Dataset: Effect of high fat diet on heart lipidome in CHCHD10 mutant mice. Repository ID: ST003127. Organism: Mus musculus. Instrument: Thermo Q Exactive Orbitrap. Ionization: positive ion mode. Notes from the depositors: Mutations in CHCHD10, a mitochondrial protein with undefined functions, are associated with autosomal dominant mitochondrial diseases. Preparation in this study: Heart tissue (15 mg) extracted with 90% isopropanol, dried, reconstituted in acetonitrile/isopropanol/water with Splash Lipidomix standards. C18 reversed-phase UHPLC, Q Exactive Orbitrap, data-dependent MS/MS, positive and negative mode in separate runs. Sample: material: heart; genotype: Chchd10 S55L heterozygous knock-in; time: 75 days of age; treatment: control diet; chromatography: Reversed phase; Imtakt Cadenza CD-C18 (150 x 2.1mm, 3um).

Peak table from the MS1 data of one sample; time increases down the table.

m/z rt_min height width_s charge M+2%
327.8790 1.95 3.7e5 5 - -
530.9983 1.95 3.6e5 5 - -
464.0717 1.95 3.5e5 6 - -
365.1046 1.95 3.2e5 5 - -
292.1973 1.95 3.0e5 10 - -
261.9275 1.95 2.8e5 5 - -
261.8892 1.95 2.6e5 5 - -
321.9338 1.95 2.6e5 6 - -
571.9616 1.95 2.5e5 5 - -
394.9084 1.95 2.3e5 7 - -
317.8502 1.95 2.2e5 5 - -
348.9295 1.97 5.2e6 6 - -
364.9034 1.97 3.8e6 6 1 28
262.1643 1.97 3.7e6 12 1 -
332.9555 1.97 3.2e6 6 - -
511.9001 1.97 2.1e6 6 - -
346.0462 1.97 2.0e6 9 1 -
317.0286 1.97 2.0e6 6 - -
350.9268 1.97 1.3e6 6 - -
354.9842 1.97 1.2e6 7 - -
479.9522 1.97 1.0e6 6 - -
310.9736 1.97 9.6e5 6 - -
333.0024 1.97 9.3e5 6 - -
448.0977 1.97 9.3e5 5 - -
392.9496 1.97 8.7e5 5 - -
464.0251 1.97 8.4e5 6 - -
416.1966 1.97 8.4e5 6 - -
513.8970 1.97 7.8e5 5 - -
432.1708 1.97 7.8e5 7 - -
406.8879 1.97 7.3e5 5 - -
370.9580 1.97 7.2e5 6 - -
674.8702 1.97 6.9e5 5 - -
420.0141 1.97 6.9e5 6 - -
316.9817 1.97 6.4e5 5 - -
408.9235 1.97 6.2e5 5 - -
370.9681 1.97 6.2e5 6 - -
497.9227 1.97 5.6e5 6 - -
275.8657 1.97 5.4e5 5 - -
385.9580 1.97 5.0e5 5 - -
294.9999 1.97 4.8e5 6 - -
381.0851 1.97 4.8e5 8 - -
642.9228 1.97 4.7e5 5 - -
424.8589 1.97 4.7e5 5 - -
354.0101 1.97 4.6e5 6 - -
516.9801 1.97 4.5e5 5 - -
569.8586 1.97 4.4e5 5 - -
553.8848 1.97 3.9e5 5 - -
354.9943 1.97 3.9e5 5 - -
475.9414 1.97 3.9e5 5 - -
408.8847 1.97 3.8e5 5 - -
438.8356 1.97 3.6e5 6 - -
555.9204 1.97 3.6e5 3 - -
334.9520 1.97 3.5e5 6 - -
432.8908 1.97 3.5e5 5 - -
432.2690 1.97 3.5e5 6 - -
585.8324 1.97 3.4e5 6 - -
604.9665 1.97 3.4e5 5 - -
805.8922 1.97 3.4e5 5 - -
529.8712 1.97 3.3e5 6 - -
549.9798 1.97 3.3e5 5 - -
253.9467 1.97 3.2e5 5 - -
501.9800 1.97 3.2e5 5 - -
491.9955 1.97 3.2e5 3 - -
271.1370 1.97 3.1e5 7 - -
482.8179 1.97 3.0e5 5 - -
416.9170 1.97 2.9e5 5 - -
587.8301 1.97 2.8e5 3 - -
356.9522 1.97 2.7e5 5 - -
509.0163 1.97 2.6e5 7 - -
571.8945 1.97 2.5e5 3 - -
676.8679 1.97 2.3e5 6 - -
328.2222 1.97 2.2e5 8 - -
291.0693 1.99 4.1e6 7 1 -
495.9259 1.99 2.3e6 6 - -
435.9882 1.99 2.0e6 6 1 21
389.1787 1.99 1.8e6 7 - -
451.9621 1.99 1.8e6 6 - -
398.0323 1.99 1.7e6 6 - -
414.0061 1.99 1.6e6 6 - -
321.2012 1.99 1.4e6 7 1 -
473.9442 1.99 1.4e6 6 - -
344.9991 1.99 1.1e6 7 - -
523.0474 1.99 1.0e6 6 - -
282.0480 1.99 9.8e5 10 1 7
457.9700 1.99 9.7e5 6 - -
322.0541 1.99 9.4e5 8 - -
458.0165 1.99 8.9e5 6 - -
329.0252 1.99 8.5e5 7 - -
442.0427 1.99 8.3e5 6 - -
658.8960 1.99 8.1e5 5 - -
279.1908 1.99 8.0e5 8 1 -
620.9403 1.99 7.1e5 5 - -
561.0027 1.99 7.1e5 5 - -
527.8739 1.99 7.0e5 5 - -
489.9183 1.99 6.5e5 5 - -
454.0395 1.99 6.0e5 6 - -
541.0175 1.99 6.0e5 3 - -
636.9144 1.99 6.0e5 5 - -
479.9990 1.99 5.8e5 6 - -
501.0650 1.99 5.6e5 6 - -
